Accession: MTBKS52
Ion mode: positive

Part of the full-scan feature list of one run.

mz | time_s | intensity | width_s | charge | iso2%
101.507 | 412 | 4.1e0 | 4 | - | -
158.011 | 414 | 1.1e1 | 5 | - | -
184.990 | 414 | 1.1e1 | 2 | - | -
113.018 | 414 | 8.1e0 | 6 | - | -
112.020 | 415 | 3.5e1 | 12 | - | -
130.015 | 415 | 8.1e0 | 10 | - | -
155.006 | 416 | 4.1e1 | 8 | - | -
142.968 | 416 | 1.4e1 | 11 | - | -
117.965 | 416 | 9.1e0 | 5 | - | -
262.869 | 416 | 5.1e0 | 5 | - | -
112.961 | 417 | 1.1e1 | 3 | - | -
143.042 | 417 | 4.1e0 | 6 | - | -
108.967 | 417 | 6.1e0 | 4 | - | -
113.013 | 418 | 5.1e0 | 6 | - | -
100.512 | 418 | 1.8e1 | 21 | - | -
115.971 | 419 | 2.5e1 | 4 | - | -
171.162 | 419 | 4.1e0 | 4 | - | -
110.528 | 419 | 3.0e0 | 4 | - | -
107.076 | 419 | 4.1e0 | 3 | - | -
140.961 | 420 | 6.1e0 | 4 | - | -
169.977 | 420 | 1.0e1 | 6 | - | -
158.010 | 422 | 1.3e1 | 8 | - | -
165.985 | 422 | 8.1e0 | 7 | - | -
127.968 | 422 | 4.1e0 | 3 | - | -
242.899 | 422 | 4.1e0 | 3 | - | -
111.523 | 423 | 1.0e1 | 13 | - | -
102.095 | 423 | 3.1e1 | 38 | - | -
599.298 | 424 | 6.1e0 | 3 | - | -
159.974 | 424 | 1.5e1 | 7 | - | -
156.968 | 424 | 8.1e0 | 7 | - | -
117.957 | 425 | 1.1e1 | 4 | - | -
141.004 | 425 | 5.1e0 | 4 | - | -
201.016 | 426 | 3.2e1 | 5 | - | -
204.983 | 426 | 4.1e0 | 3 | - | -
114.972 | 427 | 7.6e0 | 4 | - | -
149.136 | 427 | 3.1e1 | 3 | - | -
112.516 | 427 | 4.1e0 | 3 | - | -
385.161 | 428 | 2.9e1 | 3 | - | -
159.120 | 428 | 1.5e1 | 3 | - | -
213.156 | 428 | 7.1e0 | 4 | - | -
